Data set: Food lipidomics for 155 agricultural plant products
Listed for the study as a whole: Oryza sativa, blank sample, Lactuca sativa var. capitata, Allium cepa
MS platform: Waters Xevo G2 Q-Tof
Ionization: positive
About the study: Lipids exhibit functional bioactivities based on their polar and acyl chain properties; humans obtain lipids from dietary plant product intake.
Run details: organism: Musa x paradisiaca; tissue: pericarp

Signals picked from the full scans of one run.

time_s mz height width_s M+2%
393 878.662 1.3e3 5 -
393 1051.814 9.4e2 6 -
393 1172.868 8.7e2 5 -
393 774.276 7.9e2 7 -
393 756.562 7.5e2 6 -
393 709.627 7.2e2 4 -
393 899.678 5.0e2 5 -
393 700.661 4.4e2 5 -
393 736.693 3.7e2 5 -
393 207.155 3.6e2 5 -
394 871.686 1.1e3 3 -
394 743.660 1.0e3 2 -
394 826.689 8.9e2 7 -
394 783.649 8.3e2 6 -
394 651.564 5.6e2 6 -
394 708.625 4.8e2 5 -
394 690.632 4.4e2 5 -
394 673.477 4.1e2 8 -
394 393.346 3.8e2 5 -
394 682.674 3.2e2 6 -
394 692.521 3.0e2 5 -
394 697.473 2.9e2 5 -
394 125.106 2.8e2 4 -
394 872.720 1.0e3 5 -
394 819.736 7.4e2 4 -
394 854.699 4.9e2 3 -
395 547.512 1.7e3 6 -
395 188.958 9.5e2 7 -
395 574.520 8.0e2 5 -
395 183.153 4.7e2 2 -
395 782.585 4.4e2 4 -
395 407.363 4.4e2 5 -
395 129.101 4.3e2 5 -
395 685.606 4.0e2 4 -
395 395.359 3.9e2 4 -
395 882.675 3.2e2 5 -
395 766.693 3.2e2 5 -
395 751.635 7.1e2 3 -
395 871.700 6.2e2 1 -
395 139.122 3.2e2 11 -
395 607.549 3.1e2 5 -
396 912.707 1.8e3 3 -
396 690.494 9.0e2 4 -
396 688.482 8.9e2 2 -
396 743.681 6.9e2 2 -
396 747.594 6.7e2 4 -
396 557.489 5.7e2 3 -
396 726.688 5.4e2 5 -
396 859.691 5.1e2 2 -
396 754.749 4.0e2 5 -
396 873.733 3.7e2 3 -
396 670.609 2.9e2 3 -
396 896.705 5.9e2 8 -
396 630.583 5.4e2 5 -
396 755.744 5.0e2 4 -
396 821.761 4.4e2 2 -
396 792.715 3.9e2 3 -
396 873.749 3.3e2 5 -
396 575.527 8.7e2 2 -
396 782.643 7.6e2 9 -
396 190.957 6.7e2 5 -
396 1005.773 5.1e2 3 -
396 659.614 4.2e2 3 -
396 844.697 3.5e2 3 -
396 747.606 7.3e2 4 -
396 1038.796 6.2e2 4 -
396 702.634 5.9e2 3 -
396 548.510 5.5e2 1 -
396 1034.827 5.4e2 4 -
396 575.505 5.3e2 4 -
396 781.558 3.8e2 1 -
396 1050.783 2.7e2 1 -
397 758.570 1.1e3 20 -
397 466.470 7.2e2 4 -
397 698.686 7.0e2 4 -
397 829.791 6.7e2 1 -
397 718.665 5.2e2 2 -
397 712.489 5.0e2 2 -
397 782.570 5.2e2 3 -
397 155.118 4.0e2 3 -
397 237.180 3.4e2 2 -
397 450.363 3.4e2 3 -
397 885.718 1.4e3 8 -
397 779.695 8.5e2 3 -
397 1005.755 6.9e2 3 -
397 714.498 6.0e2 2 -
397 183.149 5.3e2 2 -
397 129.104 3.5e2 3 -
397 543.490 1.3e3 10 -
397 170.132 8.6e2 3 -
397 886.700 5.7e2 2 -
397 659.581 3.3e2 2 -
397 695.456 3.3e2 2 -
398 698.705 6.6e2 2 -
398 755.764 3.7e2 2 -
398 872.568 3.1e2 2 -
398 866.669 1.3e3 1 -
398 1032.787 8.0e2 2 -
398 393.350 7.0e2 2 -
398 759.564 6.2e2 2 -
398 465.469 9.2e2 3 -
398 867.698 5.6e2 3 -
398 1058.804 5.5e2 2 -
398 902.783 3.7e2 2 -
398 1037.745 2.8e2 4 -
399 871.681 7.6e2 5 -
399 865.709 6.8e2 3 -
399 561.502 6.5e2 2 -
399 744.684 4.7e2 1 -
399 139.123 4.6e2 4 -
399 714.508 4.3e2 2 -
399 881.671 3.9e2 1 -
399 738.633 3.8e2 2 -
399 203.184 2.8e2 2 -
399 865.685 1.6e3 3 -
399 718.537 4.7e2 1 -
399 886.733 4.0e2 2 -
399 914.715 3.9e2 4 -
399 825.690 3.8e2 3 -
399 819.726 9.9e2 10 -
399 397.383 9.3e2 5 -
399 658.608 8.2e2 2 -
399 1059.852 3.5e2 2 -
399 760.561 3.2e2 2 -
399 483.494 2.9e2 4 -
399 749.598 9.4e2 3 -
399 427.377 8.2e2 2 -
399 886.708 7.2e2 3 -
399 873.746 5.2e2 1 -
399 792.729 3.1e2 2 -
400 778.709 1.9e3 3 -
400 862.744 1.4e3 4 -
400 819.744 8.6e2 3 -
400 175.147 3.3e2 2 -
400 912.750 7.4e2 3 -
400 1058.831 5.9e2 3 -
400 913.698 4.5e2 2 -
400 392.294 4.1e2 2 -
400 199.171 3.4e2 3 -
400 806.723 3.2e2 5 -
400 820.752 1.2e3 4 -
400 170.129 1.1e3 9 -
400 691.511 6.9e2 3 -
400 673.584 3.9e2 3 -
400 171.140 3.7e2 3 -
400 783.682 3.4e2 2 -
400 768.699 3.1e2 2 -
400 1005.767 3.0e2 2 -
400 908.786 2.9e2 3 -
400 408.366 9.1e2 5 -
400 670.619 6.2e2 2 -
400 726.683 6.1e2 2 -
400 482.489 4.9e2 2 -
400 1027.842 4.9e2 2 -
400 795.614 4.3e2 2 -
400 217.199 3.5e2 2 -
400 510.522 3.3e2 3 -
400 897.712 3.2e2 2 -
400 872.593 2.8e2 2 -
401 465.460 9.2e2 2 -
401 544.501 6.6e2 3 -
401 722.633 4.3e2 3 -
401 744.694 3.4e2 3 -
401 751.629 1.1e3 6 -
401 756.550 8.9e2 5 -
401 820.722 8.8e2 2 -
401 786.602 7.4e2 2 -
401 712.664 6.6e2 1 -
401 656.594 4.7e2 3 -
401 856.673 1.4e3 5 -
401 912.755 1.1e3 1 -
401 1031.763 6.8e2 2 -
401 712.489 6.4e2 2 -
401 656.581 5.0e2 2 -
401 658.623 4.7e2 3 -
401 814.722 4.5e2 4 -
401 858.687 3.9e2 4 -
401 821.760 3.5e2 5 -
401 898.708 3.5e2 2 -
401 759.563 4.7e2 2 -
401 828.743 3.8e2 6 -
401 779.639 3.4e2 8 -
401 543.520 2.8e2 2 -
401 777.628 2.7e2 2 -
402 688.486 7.3e2 6 -
402 913.747 6.1e2 3 -
402 466.468 5.2e2 3 -
402 392.284 5.2e2 3 -
402 1103.837 5.1e2 4 -
402 442.395 3.6e2 4 -
402 853.705 3.5e2 4 -
402 575.511 3.4e2 2 -
402 155.115 3.1e2 6 -
402 718.536 2.9e2 3 -
402 1026.822 1.4e3 4 -
402 700.647 1.2e3 3 -
402 779.720 1.0e3 2 -
402 714.502 6.2e2 6 -
402 409.380 6.0e2 3 -
402 766.633 5.3e2 2 -
402 1107.803 4.7e2 4 -
402 781.557 4.1e2 2 -
402 784.629 3.1e2 2 -
402 873.545 3.0e2 3 -
402 886.738 8.4e2 3 -
402 876.532 6.6e2 2 -
402 857.668 4.4e2 2 -
403 149.024 1.2e3 3 -
403 682.625 9.4e2 4 -
403 791.669 8.1e2 6 -
403 543.497 7.9e2 2 -
403 757.546 6.4e2 3 -
403 782.573 5.4e2 1 -
403 712.658 4.8e2 4 -
403 873.524 4.4e2 3 -
403 768.678 4.1e2 2 -
403 815.713 3.2e2 4 -
403 735.643 6.6e2 5 -
403 706.620 4.8e2 2 -
403 794.667 4.8e2 5 -
403 691.510 4.4e2 1 -
403 822.678 4.1e2 6 -
403 850.629 7.4e2 4 -
403 777.632 7.1e2 3 -
403 482.501 5.3e2 4 -
403 791.644 4.9e2 5 -
403 726.687 4.7e2 5 -
403 896.719 4.1e2 6 -
403 725.662 3.8e2 5 -
403 851.716 3.3e2 2 -
404 748.665 1.5e3 5 -
404 779.709 1.4e3 9 -
404 792.693 7.9e2 6 -
404 424.362 6.5e2 6 -
404 742.706 4.3e2 3 -
404 695.452 3.9e2 5 -
404 807.684 3.1e2 6 -
405 734.651 1.2e3 5 -
405 837.710 9.2e2 3 -
405 392.292 7.4e2 4 -
405 757.560 7.4e2 10 -
405 1058.828 6.1e2 4 -
406 423.369 1.5e3 4 -
406 790.665 8.7e2 5 -
406 782.557 4.7e2 5 -
406 724.668 3.9e2 5 -
406 1469.964 3.9e2 5 -
406 873.690 3.2e2 5 -
406 724.624 3.1e2 5 -
406 795.636 3.1e2 6 -
407 719.634 1.5e3 7 -
407 750.677 1.3e3 5 -
407 1464.998 1.3e3 8 -
407 872.714 1.1e3 5 -
407 742.624 9.2e2 4 -
407 900.743 6.5e2 2 -
407 759.592 3.9e2 3 -
407 171.150 6.3e2 14 -
407 724.651 5.8e2 3 -
407 685.591 5.8e2 5 -
407 806.699 5.5e2 5 -
407 851.737 4.8e2 3 -
407 696.690 4.2e2 1 -
407 899.721 4.0e2 5 -
407 741.609 1.4e3 5 -
407 717.523 7.9e2 4 -
407 465.466 5.8e2 2 -
407 129.101 4.0e2 7 -
407 425.371 3.8e2 2 -
407 111.093 3.8e2 7 -
407 810.671 2.8e2 5 -
407 777.679 7.5e2 6 -
407 664.609 6.1e2 1 -
407 427.373 6.0e2 2 -
407 765.695 5.5e2 3 -
407 751.678 5.0e2 4 -
407 892.675 4.9e2 6 -
407 725.636 4.4e2 2 -
407 139.121 4.0e2 1 -
407 726.632 4.0e2 6 -
407 217.194 3.1e2 7 -
407 684.607 3.0e2 3 -
408 1464.975 1.4e3 5 36
408 714.521 7.1e2 2 -
408 637.570 6.3e2 2 -
408 691.515 5.4e2 2 -
408 582.539 5.3e2 3 -
408 575.490 4.5e2 3 -
408 713.602 3.6e2 2 -
408 714.608 3.4e2 2 -
408 658.602 3.3e2 4 -
408 1465.027 1.3e3 2 -
408 882.706 8.6e2 2 -
408 285.254 4.3e2 2 -
408 301.219 4.2e2 5 -
408 125.108 4.0e2 4 -
408 838.724 3.2e2 1 -
408 203.180 2.9e2 2 -
408 791.662 2.8e2 4 -
408 734.594 6.0e2 2 -
408 791.510 4.9e2 2 -
408 674.475 4.0e2 2 -
408 688.493 7.8e2 2 -
408 766.670 6.0e2 1 -
408 899.744 5.3e2 4 -
408 739.647 5.2e2 5 -
408 873.701 3.6e2 2 -
409 741.688 1.3e3 5 -
409 190.955 1.2e3 8 -
409 664.627 9.0e2 1 -
409 728.698 4.3e2 3 -
409 699.616 3.9e2 2 -
409 882.668 3.6e2 2 -
409 957.793 2.8e2 2 -
409 728.687 8.4e2 3 -
409 327.291 8.1e2 2 -
409 743.678 7.4e2 5 -
409 407.363 7.3e2 3 -
409 928.725 4.9e2 5 -
409 738.637 4.5e2 5 -
409 873.735 4.4e2 2 -
409 271.243 3.4e2 6 -
409 199.166 3.1e2 2 -
409 789.533 1.1e3 2 -
409 1008.803 8.7e2 3 -
409 780.686 7.9e2 2 -
409 1466.008 7.2e2 3 -
409 171.147 5.7e2 1 -
409 437.473 5.6e2 1 -
409 183.150 5.1e2 4 -
409 468.510 4.3e2 3 -
409 715.677 4.1e2 1 -
409 752.667 4.0e2 3 -
409 479.491 3.7e2 3 -
409 782.708 2.7e2 2 -
410 791.534 1.3e3 3 -
410 733.594 8.5e2 4 -
410 692.520 5.7e2 2 -
410 695.467 5.3e2 4 -
410 792.519 4.5e2 3 -
410 814.631 4.2e2 2 -
410 511.523 3.5e2 2 -
410 757.580 3.3e2 2 -
410 1035.798 3.1e2 2 -
410 855.524 2.9e2 3 -
410 782.545 9.6e2 2 -
410 683.629 7.8e2 6 -
410 425.376 7.4e2 3 -
410 684.632 7.2e2 6 -
410 575.501 4.7e2 1 -
410 681.615 1.8e3 5 -
410 664.606 1.4e3 3 -
410 667.631 1.1e3 4 -
410 1057.778 9.5e2 2 -
410 170.127 8.3e2 2 -
410 711.699 5.8e2 3 -
410 714.664 5.2e2 2 -
410 871.586 3.5e2 3 -
410 158.152 3.5e2 3 -
410 494.494 3.4e2 2 -
410 712.666 3.2e2 2 -
410 885.724 3.1e2 2 -
410 637.582 2.8e2 3 -
410 410.386 1.3e3 5 -
410 510.520 9.6e2 4 -
410 779.657 9.1e2 3 -
410 898.713 8.2e2 3 -
410 739.671 6.3e2 2 -
410 816.737 4.8e2 3 -
410 740.654 3.6e2 2 -
411 716.668 9.1e2 7 -
411 149.024 8.1e2 6 -
411 710.702 7.3e2 2 -
411 885.691 5.3e2 1 -
411 858.687 4.1e2 4 -
411 857.665 3.8e2 2 -
411 751.677 3.6e2 2 -
411 771.688 3.3e2 2 -
411 751.601 1.7e3 5 -
411 704.611 7.8e2 2 -
411 899.729 7.6e2 2 -
411 436.484 4.0e2 3 -
411 511.539 4.0e2 2 -
411 752.638 3.4e2 2 -
411 712.653 3.3e2 6 -
411 757.564 3.0e2 1 -
411 191.181 2.9e2 5 -
411 408.371 2.8e2 2 -
411 690.498 1.3e3 4 -
411 790.533 1.0e3 2 -
411 812.675 8.7e2 4 -
411 702.639 7.8e2 2 -
411 726.672 7.7e2 3 -
411 421.387 7.4e2 2 -
411 279.159 5.4e2 2 -
411 691.636 5.4e2 4 -
411 907.263 5.2e2 3 -
411 729.702 4.8e2 4 -
411 689.594 4.6e2 2 -
411 766.667 4.4e2 4 -
